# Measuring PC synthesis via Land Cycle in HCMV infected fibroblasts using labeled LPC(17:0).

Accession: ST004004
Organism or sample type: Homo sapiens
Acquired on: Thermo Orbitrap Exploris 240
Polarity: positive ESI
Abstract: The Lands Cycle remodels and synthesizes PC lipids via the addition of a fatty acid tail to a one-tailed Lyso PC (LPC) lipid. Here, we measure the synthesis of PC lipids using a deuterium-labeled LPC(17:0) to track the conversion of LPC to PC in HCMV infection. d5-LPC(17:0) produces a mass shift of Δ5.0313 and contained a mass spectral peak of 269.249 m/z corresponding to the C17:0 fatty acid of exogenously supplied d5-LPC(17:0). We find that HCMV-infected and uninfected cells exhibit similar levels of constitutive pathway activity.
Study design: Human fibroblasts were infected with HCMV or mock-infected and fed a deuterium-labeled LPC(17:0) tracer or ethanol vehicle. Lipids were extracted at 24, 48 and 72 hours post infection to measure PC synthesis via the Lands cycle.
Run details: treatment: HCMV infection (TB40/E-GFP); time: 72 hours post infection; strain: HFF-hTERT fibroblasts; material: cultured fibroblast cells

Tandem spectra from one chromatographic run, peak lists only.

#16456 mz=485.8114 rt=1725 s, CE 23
pk 63.725 57
pk 64.191 61
pk 70.816 58
pk 81.700 49
pk 96.308 51
pk 101.546 48
pk 143.798 52
pk 202.066 100

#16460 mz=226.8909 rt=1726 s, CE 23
pk 54.743 86
pk 64.376 96
pk 70.612 90
pk 70.964 88
pk 101.645 84
pk 111.226 82
pk 114.114 89
pk 153.353 99
pk 200.286 80
pk 200.519 100

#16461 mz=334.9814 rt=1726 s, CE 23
pk 50.705 69
pk 51.220 69
pk 57.209 73
pk 59.664 78
pk 59.875 78
pk 65.644 72
pk 87.507 86
pk 88.978 100
pk 100.057 71
pk 111.034 90
pk 117.689 70
pk 131.389 71
pk 158.401 68
pk 223.692 76

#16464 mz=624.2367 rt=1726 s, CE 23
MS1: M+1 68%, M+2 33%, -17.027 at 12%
pk 78.925 61
pk 146.096 60
pk 202.804 57
pk 295.103 100
pk 469.837 69

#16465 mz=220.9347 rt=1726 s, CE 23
pk 50.072 16
pk 60.951 17
pk 70.001 17
pk 90.977 100
pk 125.093 17

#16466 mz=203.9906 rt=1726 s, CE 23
pk 60.970 13
pk 79.898 14
pk 182.139 13
pk 203.990 100

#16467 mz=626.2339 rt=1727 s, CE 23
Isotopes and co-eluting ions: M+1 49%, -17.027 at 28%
pk 125.116 79
pk 228.939 100
pk 405.148 81
pk 437.855 75

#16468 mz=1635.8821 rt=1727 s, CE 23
pk 256.248 95
pk 704.585 94
pk 796.241 100

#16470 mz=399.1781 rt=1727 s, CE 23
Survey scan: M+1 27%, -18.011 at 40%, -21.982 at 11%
pk 50.943 2
pk 97.120 3
pk 106.885 2
pk 150.167 2
pk 202.066 4
pk 302.802 3
pk 335.022 2
pk 399.178 100

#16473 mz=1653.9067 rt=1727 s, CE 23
pk 167.241 55
pk 202.066 100
pk 204.597 60
pk 263.822 54
pk 320.773 67
pk 362.834 55
pk 416.150 56
pk 614.883 60
pk 801.622 69
pk 839.915 71
pk 906.289 60
pk 1235.766 62
pk 1379.088 62
pk 1403.167 71

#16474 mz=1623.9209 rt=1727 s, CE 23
pk 169.370 55
pk 197.036 51
pk 202.089 100
pk 303.109 58
pk 329.107 53
pk 418.500 61
pk 432.216 58
pk 554.584 56
pk 554.993 55
pk 761.225 56
pk 899.215 56
pk 935.397 54
pk 955.922 50
pk 1098.572 59
pk 1187.535 56

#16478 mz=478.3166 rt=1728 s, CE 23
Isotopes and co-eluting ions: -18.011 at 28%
pk 55.111 90
pk 64.052 81
pk 65.550 80
pk 66.806 89
pk 70.186 100
pk 80.060 77
pk 83.288 95
pk 115.924 83

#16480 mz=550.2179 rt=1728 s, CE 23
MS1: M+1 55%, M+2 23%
pk 85.999 75
pk 88.978 81
pk 146.146 76
pk 154.032 91
pk 191.806 89
pk 300.819 82
pk 334.303 87
pk 336.338 100

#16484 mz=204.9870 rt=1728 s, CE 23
pk 73.971 11
pk 84.885 13
pk 204.987 100

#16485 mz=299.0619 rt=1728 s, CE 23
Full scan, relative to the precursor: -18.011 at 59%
pk 51.180 82
pk 63.333 74
pk 63.700 79
pk 83.706 84
pk 116.076 96
pk 137.239 78
pk 157.346 100

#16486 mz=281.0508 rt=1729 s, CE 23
pk 55.008 72
pk 59.029 67
pk 112.914 71
pk 128.905 68
pk 142.832 66
pk 174.199 65
pk 281.052 100

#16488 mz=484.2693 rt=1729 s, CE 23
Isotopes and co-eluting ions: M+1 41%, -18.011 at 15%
pk 94.876 62
pk 100.873 54
pk 126.916 54
pk 130.092 59
pk 214.829 58
pk 347.762 58
pk 433.464 56
pk 484.275 100

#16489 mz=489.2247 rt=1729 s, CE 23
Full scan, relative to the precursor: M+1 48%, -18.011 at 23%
pk 53.161 9
pk 58.104 7
pk 58.571 8
pk 64.142 8
pk 64.238 9
pk 71.422 8
pk 203.550 7
pk 397.141 9
pk 489.226 100

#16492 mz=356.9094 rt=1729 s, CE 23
pk 56.086 91
pk 78.961 100
pk 81.924 83
pk 84.101 85
pk 176.106 82

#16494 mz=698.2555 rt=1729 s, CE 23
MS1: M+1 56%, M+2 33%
pk 84.931 55
pk 107.967 65
pk 108.112 54
pk 225.042 59
pk 228.978 56
pk 239.095 100
pk 295.104 88
pk 369.122 98
pk 472.408 56
pk 592.753 57

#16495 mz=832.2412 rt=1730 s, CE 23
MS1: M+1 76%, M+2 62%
pk 140.048 7
pk 177.213 6
pk 221.085 20
pk 239.095 15
pk 281.052 11
pk 299.062 28
pk 355.070 100
pk 415.036 11
pk 429.088 12
pk 503.112 9
pk 753.525 8

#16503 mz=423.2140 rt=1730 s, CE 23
pk 124.044 13
pk 302.970 15
pk 399.207 18
pk 423.214 100

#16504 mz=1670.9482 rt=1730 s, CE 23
pk 231.688 81
pk 364.788 83
pk 429.017 100
pk 726.937 100
pk 1519.666 94

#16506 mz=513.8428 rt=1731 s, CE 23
pk 88.999 50
pk 202.066 100
pk 226.865 47
pk 263.322 58
pk 364.306 67

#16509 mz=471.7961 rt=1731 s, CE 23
pk 152.999 100
pk 295.819 93
pk 311.748 79

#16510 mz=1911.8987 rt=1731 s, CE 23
pk 195.777 100
pk 220.282 82
pk 357.526 95
pk 412.020 94
pk 504.037 83
pk 677.828 88
pk 760.341 87
pk 782.107 87
pk 844.683 98
pk 854.771 92

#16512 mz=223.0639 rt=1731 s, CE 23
pk 70.011 17
pk 110.068 15
pk 119.937 17
pk 223.064 100

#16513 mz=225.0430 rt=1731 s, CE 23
pk 53.946 45
pk 66.005 44
pk 115.051 43
pk 225.043 100

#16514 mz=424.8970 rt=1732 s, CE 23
pk 119.966 100
pk 121.162 92
pk 126.145 85

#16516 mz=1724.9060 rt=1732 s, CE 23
pk 187.811 80
pk 214.202 78
pk 345.468 93
pk 468.598 86
pk 709.567 98
pk 833.354 83
pk 850.486 85
pk 1021.581 87
pk 1417.007 100
